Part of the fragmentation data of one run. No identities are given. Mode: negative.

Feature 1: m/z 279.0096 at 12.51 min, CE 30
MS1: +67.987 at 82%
up to 10%: 90.9443,107.9012,154.0297,180.8014. 10 to 30%: 232.9245. over 70%: 128.0092.

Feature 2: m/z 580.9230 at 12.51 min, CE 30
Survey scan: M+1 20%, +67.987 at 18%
30 to 70%: 110.8622. over 70%: 72.0534,73.9257,87.9935,107.9458,108.1261,115.9198,127.8684,157.0306,162.0992,173.9654,352.2938.

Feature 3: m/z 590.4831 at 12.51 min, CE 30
30 to 70%: 60.0580,83.9987,306.8391,319.9011,358.7460,382.2933,421.4049,456.4556. over 70%: 61.9872.

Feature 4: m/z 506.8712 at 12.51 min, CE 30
over 70%: 162.0881,165.9841,265.7097,281.7867,281.8052,318.1976,374.2677,387.2015,436.0453.

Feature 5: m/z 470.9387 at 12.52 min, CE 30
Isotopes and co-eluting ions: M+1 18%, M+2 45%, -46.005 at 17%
10 to 30%: 95.1133,164.0103,210.9023,213.2011,300.6723,375.3416,448.0438. 30 to 70%: 210.8817. over 70%: 210.8944.

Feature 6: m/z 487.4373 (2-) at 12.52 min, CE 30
30 to 70%: 70.5833,72.1746,85.0574,88.8217,105.5172,111.5077,119.8018,123.4102,130.7027,142.6592,343.0763,453.9004,713.6217,737.0114,788.4781. over 70%: 302.5891,302.6092.

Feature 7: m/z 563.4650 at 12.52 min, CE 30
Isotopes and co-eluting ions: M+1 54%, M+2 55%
over 70%: 87.0442,93.0173,148.9774,173.1545,176.0309,260.0028,289.2310,339.8775,356.2683,378.3272,505.2466.

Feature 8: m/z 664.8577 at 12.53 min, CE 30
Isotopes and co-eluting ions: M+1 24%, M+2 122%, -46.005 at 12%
10 to 30%: 67.9823,122.9275,139.9730,227.2680,246.8508,363.7218,425.4048,560.9437. 30 to 70%: 100.9324,158.9747. over 70%: 115.9195.

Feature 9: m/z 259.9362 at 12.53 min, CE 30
up to 10%: 171.1040. over 70%: 210.7507,259.9361.

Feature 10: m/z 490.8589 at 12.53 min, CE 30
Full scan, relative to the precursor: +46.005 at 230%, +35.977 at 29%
30 to 70%: 84.9089. over 70%: 131.0876,162.0710,465.0500.

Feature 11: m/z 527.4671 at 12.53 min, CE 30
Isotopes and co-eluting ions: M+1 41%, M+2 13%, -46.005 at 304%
up to 10%: 97.8796,104.0987,105.8885,136.0990,154.1709,182.0450,271.0435,308.7282,507.4607. 30 to 70%: 93.0166. over 70%: 527.4664.

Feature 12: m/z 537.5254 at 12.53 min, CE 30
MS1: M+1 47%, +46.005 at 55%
10 to 30%: 101.0126,109.9245,110.9982,345.8317,470.9941. 30 to 70%: 61.9873,77.0773,114.8841,157.1897,299.1523. over 70%: 59.0128,537.5245.

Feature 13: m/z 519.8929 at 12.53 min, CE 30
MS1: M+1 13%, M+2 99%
30 to 70%: 162.0830,224.8579,275.0714,338.1814,369.9869. over 70%: 61.9873.

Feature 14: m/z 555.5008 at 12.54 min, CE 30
10 to 30%: 55.9449,55.9747,61.9872,64.0918,68.9843,162.0738,172.2002,344.3246,524.7607. 30 to 70%: 93.0165. over 70%: 555.4991.

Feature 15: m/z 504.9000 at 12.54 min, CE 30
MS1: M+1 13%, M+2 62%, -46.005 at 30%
over 70%: 60.0646,115.8489,162.0801,218.0878,450.6657,468.8720,494.9845.

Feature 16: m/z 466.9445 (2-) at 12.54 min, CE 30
up to 10%: 79.9724,101.0904,116.5741,138.2211,151.3557,161.1361,486.1959. 10 to 30%: 69.7229,76.3769,87.0441,210.8775,302.5921,302.6109,359.2662,394.4866. 30 to 70%: 210.8560,210.8690,437.4359. over 70%: 423.4208.

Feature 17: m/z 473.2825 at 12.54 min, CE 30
up to 10%: 82.0538,132.9450,312.7270,433.0771. over 70%: 473.2827.

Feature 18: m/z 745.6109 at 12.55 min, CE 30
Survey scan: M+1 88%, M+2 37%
30 to 70%: 94.9402,204.7976,368.3073,493.4822,553.3857,603.7281,632.2928,633.0824. over 70%: 61.9873,281.2477,282.2522.

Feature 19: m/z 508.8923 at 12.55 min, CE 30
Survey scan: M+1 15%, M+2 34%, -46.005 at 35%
10 to 30%: 69.9177,118.9995,120.9128,132.9912,146.0461,190.9167,210.8245,272.7815,308.9271,325.1604,373.3274,413.2560. 30 to 70%: 59.0127,210.8480. over 70%: 210.8338.

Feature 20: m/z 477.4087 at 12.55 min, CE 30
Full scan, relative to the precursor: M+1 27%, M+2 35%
10 to 30%: 59.9496,107.0621,112.0328,149.8756,211.1267,225.1599,277.7751,317.0707,409.0779,448.9951,459.7330. over 70%: 211.1352,211.1482.

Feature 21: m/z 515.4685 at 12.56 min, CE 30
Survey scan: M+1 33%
up to 10%: 178.1735,219.1604,294.2778,301.1069,355.2749,432.5040,470.4878. 10 to 30%: 210.9969,352.9884. over 70%: 210.9858.

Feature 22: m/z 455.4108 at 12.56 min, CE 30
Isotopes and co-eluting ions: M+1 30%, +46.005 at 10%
up to 10%: 59.0403,59.9837,79.0204,154.8955,185.9301,223.2450,224.9608,286.8846. 10 to 30%: 59.0128. over 70%: 455.4103.

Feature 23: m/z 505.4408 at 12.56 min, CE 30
30 to 70%: 101.9643. over 70%: 55.9589,108.0825,119.1529,211.1358,396.1517.

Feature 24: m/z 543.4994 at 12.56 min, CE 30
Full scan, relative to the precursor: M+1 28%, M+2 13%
10 to 30%: 60.6180,64.0412,67.9771,73.6655,106.9741,109.2055,111.4996,114.3801,147.2942,170.3397,207.4199,210.5435. 30 to 70%: 143.5468,214.5695,302.5921. over 70%: 214.5559.

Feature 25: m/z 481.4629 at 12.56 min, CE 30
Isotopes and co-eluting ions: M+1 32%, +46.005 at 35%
up to 10%: 81.0742,109.9278,142.1613,144.1545,153.1570,174.9720,181.0156,409.3118,462.1797. 30 to 70%: 451.4513,481.4619. over 70%: 59.0127.

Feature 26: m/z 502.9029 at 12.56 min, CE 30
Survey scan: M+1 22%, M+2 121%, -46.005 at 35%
over 70%: 51.0766,109.0647,177.8688,319.1029.

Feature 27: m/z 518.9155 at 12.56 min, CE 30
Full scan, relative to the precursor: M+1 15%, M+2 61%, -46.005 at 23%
over 70%: 118.0448,177.1384,252.1580,298.1933,310.7946,353.3622,366.0358,413.7960.

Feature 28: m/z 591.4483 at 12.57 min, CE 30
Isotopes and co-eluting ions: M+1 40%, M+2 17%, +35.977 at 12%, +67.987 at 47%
up to 10%: 332.7702. 10 to 30%: 61.9872,210.8592,573.0533. over 70%: 210.8712.

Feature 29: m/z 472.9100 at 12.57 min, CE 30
30 to 70%: 51.0598. over 70%: 162.0759,280.0311.

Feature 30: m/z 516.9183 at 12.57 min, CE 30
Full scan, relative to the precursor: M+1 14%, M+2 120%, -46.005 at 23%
over 70%: 62.0058,135.8223,139.1680,169.1575,195.1703,266.0003,388.6908,497.4300,503.1730.

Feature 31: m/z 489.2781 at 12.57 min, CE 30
up to 10%: 74.9800,158.9097,221.0969,225.2289,248.9945,353.3109,483.2106,487.1863. 10 to 30%: 210.2614. over 70%: 283.1106.

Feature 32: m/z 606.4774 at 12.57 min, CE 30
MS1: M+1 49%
30 to 70%: 85.8884,115.8815. over 70%: 61.9873,71.9484,82.0831,119.8622,162.0796,253.1223,403.8125,433.2274.

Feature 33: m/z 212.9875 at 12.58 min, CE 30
up to 10%: 90.9865,166.9927. 10 to 30%: 112.9844. 30 to 70%: 118.9232,168.9887. over 70%: 128.0092.

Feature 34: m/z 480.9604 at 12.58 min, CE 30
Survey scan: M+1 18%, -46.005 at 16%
up to 10%: 75.0693,110.1487,174.9422,184.1131,365.9614,443.4958. 10 to 30%: 409.3116. 30 to 70%: 451.4523. over 70%: 59.0127.

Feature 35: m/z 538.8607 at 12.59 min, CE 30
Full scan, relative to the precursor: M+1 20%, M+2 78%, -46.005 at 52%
30 to 70%: 88.8943,101.0464,315.7208. over 70%: 59.0128,100.9331,106.9430,156.9310,162.0616,282.0441,307.2865,350.0148.

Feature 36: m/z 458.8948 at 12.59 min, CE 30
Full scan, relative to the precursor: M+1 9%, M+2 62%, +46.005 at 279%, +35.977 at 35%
up to 10%: 108.0438,108.9897,127.8449,142.0810,198.9444,327.0439. over 70%: 210.9757.

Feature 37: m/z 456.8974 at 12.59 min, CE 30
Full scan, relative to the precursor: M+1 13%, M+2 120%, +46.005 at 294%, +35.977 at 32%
30 to 70%: 98.9354,139.8185,172.0227,192.1008,349.8956,355.7082,379.3715,384.7592,417.0131. over 70%: 93.0167.

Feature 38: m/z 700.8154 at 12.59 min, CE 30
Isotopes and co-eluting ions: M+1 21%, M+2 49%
30 to 70%: 100.9326,135.1182,148.1924,256.0796,287.3513,379.2524,451.8452. over 70%: 115.9196.

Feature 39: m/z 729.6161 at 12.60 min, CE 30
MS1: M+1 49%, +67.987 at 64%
over 70%: 63.9136,71.0408,112.9843,166.9668,169.9718,283.0511,325.9427,363.3464,421.1727,607.4553,615.4932,619.3233,661.6788.

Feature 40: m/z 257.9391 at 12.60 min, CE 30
up to 10%: 52.9757,107.0691,140.1142,154.1355,241.2120,242.1713,246.1282. 10 to 30%: 128.0091. over 70%: 257.9390.

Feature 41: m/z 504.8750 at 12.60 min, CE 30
30 to 70%: 52.9887,90.0477,219.7657,285.8585,435.7079. over 70%: 143.1057,167.9202,180.1237,321.2121,338.9225,483.7402,495.4493.

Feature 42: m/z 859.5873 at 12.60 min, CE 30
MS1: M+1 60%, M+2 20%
up to 10%: 61.9822,157.0639,198.8295,226.9234,381.4415,405.9893,441.4585,506.5283,591.9406,600.6339,623.0374,821.8768. over 70%: 100.9326,115.9196,158.9746.

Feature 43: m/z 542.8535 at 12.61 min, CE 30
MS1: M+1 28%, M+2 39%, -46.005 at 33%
over 70%: 168.0491,198.9203,212.0704,334.9641.

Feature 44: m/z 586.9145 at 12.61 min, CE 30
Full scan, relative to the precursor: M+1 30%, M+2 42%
over 70%: 60.9494,61.9873,64.0902,117.0594,151.0663,162.0417,184.8163,298.0193,318.9765.

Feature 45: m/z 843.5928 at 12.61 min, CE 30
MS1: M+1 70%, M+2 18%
up to 10%: 61.9773,112.9846,131.8656,159.8772,432.8652,531.2280. 30 to 70%: 100.9326,158.9746. over 70%: 115.9197.

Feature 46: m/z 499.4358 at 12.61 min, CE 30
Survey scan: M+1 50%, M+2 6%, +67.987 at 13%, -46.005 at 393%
up to 10%: 82.0031,93.0707,185.8923,319.7582,448.4962,470.4914. 10 to 30%: 210.2245. 30 to 70%: 93.0167. over 70%: 210.2365,499.4355.

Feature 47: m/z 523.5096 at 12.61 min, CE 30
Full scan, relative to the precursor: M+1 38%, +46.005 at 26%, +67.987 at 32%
10 to 30%: 141.0145,157.0619,217.1626,285.9051,294.3011,302.7394,331.7331,452.8152,479.4847. 30 to 70%: 61.9873,214.8714. over 70%: 59.0128,523.5095.

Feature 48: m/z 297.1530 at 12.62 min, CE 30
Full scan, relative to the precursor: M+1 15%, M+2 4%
up to 10%: 83.9250,101.9251,129.0760,149.0084,197.8390,232.9247,264.9853,277.7935,281.0159. 10 to 30%: 210.2377. over 70%: 297.1530.

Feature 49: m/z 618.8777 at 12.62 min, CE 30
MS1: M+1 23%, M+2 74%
up to 10%: 61.9872,79.9157,100.9329,217.0730,302.1148,352.9055. 10 to 30%: 115.9202,210.2344. over 70%: 210.2448.

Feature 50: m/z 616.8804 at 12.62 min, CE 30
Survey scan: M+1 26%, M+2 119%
30 to 70%: 84.0798,100.9326,211.2635,271.2187,607.3028. over 70%: 115.9197,158.9749.

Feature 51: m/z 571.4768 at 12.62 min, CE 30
over 70%: 64.0909,96.9991,265.0789,357.2907.

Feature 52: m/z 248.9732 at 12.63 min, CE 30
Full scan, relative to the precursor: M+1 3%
up to 10%: 112.9846,212.1314. over 70%: 248.9731.

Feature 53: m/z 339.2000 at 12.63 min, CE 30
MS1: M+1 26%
up to 10%: 50.0658,51.9584,84.9035,119.9338,123.1158,145.0303,161.1966,178.0342,214.2190,246.2795,246.8262,280.8679. over 70%: 339.2000.

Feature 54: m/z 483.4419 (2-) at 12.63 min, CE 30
up to 10%: 68.1402,69.2097,124.2739,139.0606,160.4879,167.8526,170.4576,176.4348,200.0409,202.1119,223.9357,285.0528,302.5869,342.5608,455.2033,593.1813,651.9922,716.6373,773.9068,928.2687. 10 to 30%: 302.6078. over 70%: 483.4413.

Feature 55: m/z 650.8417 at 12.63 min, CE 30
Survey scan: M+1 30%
30 to 70%: 54.9400,87.9884,100.9325,111.9701,279.9299,481.0971. over 70%: 115.9197,158.9748.

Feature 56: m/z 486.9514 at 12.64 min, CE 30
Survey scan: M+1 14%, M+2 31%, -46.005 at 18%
10 to 30%: 52.7900,53.5978,54.4735,54.7419,81.8122,128.1152,231.4735,245.8360,279.7991,361.5662. over 70%: 302.5932.

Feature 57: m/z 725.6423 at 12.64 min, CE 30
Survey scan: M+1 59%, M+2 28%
over 70%: 100.1090,123.0517,140.0980,215.1339,368.3254,398.9183.

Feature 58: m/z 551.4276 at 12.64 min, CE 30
30 to 70%: 64.0912,69.9139,91.0211,97.1327,105.1238,183.9429,200.9277,210.8456,334.1624. over 70%: 59.0128.

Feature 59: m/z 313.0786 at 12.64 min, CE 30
up to 10%: 74.9897,99.9382,152.0420,222.0371. over 70%: 91.0210.

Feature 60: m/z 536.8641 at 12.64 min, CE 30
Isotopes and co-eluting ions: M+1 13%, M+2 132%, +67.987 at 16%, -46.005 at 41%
over 70%: 59.0127,71.0718,79.9554,81.1170,247.7645,302.9860,395.8477.

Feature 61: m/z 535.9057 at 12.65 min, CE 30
30 to 70%: 65.9291,74.9912,81.9347,88.0823,238.1575,339.7638,393.4273. over 70%: 61.9873.

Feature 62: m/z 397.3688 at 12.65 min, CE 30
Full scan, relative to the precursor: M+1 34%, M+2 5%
up to 10%: 85.9259,88.9860,120.8619,127.0848,173.9924,241.8946,296.2681,298.9864,357.9553,386.2128. 10 to 30%: 210.2182,351.3636. 30 to 70%: 59.0127,397.3687. over 70%: 210.2054.

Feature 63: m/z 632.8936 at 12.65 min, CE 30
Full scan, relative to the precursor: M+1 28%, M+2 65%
up to 10%: 58.8891,97.9098,241.8422,267.8484,380.9159,405.2901,583.0072. 10 to 30%: 100.9325,115.9195,158.9743,210.2231. over 70%: 210.2107.

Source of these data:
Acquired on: Thermo Q Exactive HF-X Orbitrap
Study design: Lipidomics of plasma lipoprotein fractions separated by size exclusion chromatography from transgenic mice carrying human PNPLA3 I148M or wild-type PNPLA3. The aim is to compare triglyceride abundance across VLDL fractions to assess VLDL secretion differences.
Run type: pooled QC
Method: reversed phase C30, polarity switching
This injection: chromatography: Reversed phase; Thermo Accucore C30 (150 x 2.1 mm, 2.6 µm); sample source: Plasma VLDL Fraction; sec fraction: QC Pool
Dataset: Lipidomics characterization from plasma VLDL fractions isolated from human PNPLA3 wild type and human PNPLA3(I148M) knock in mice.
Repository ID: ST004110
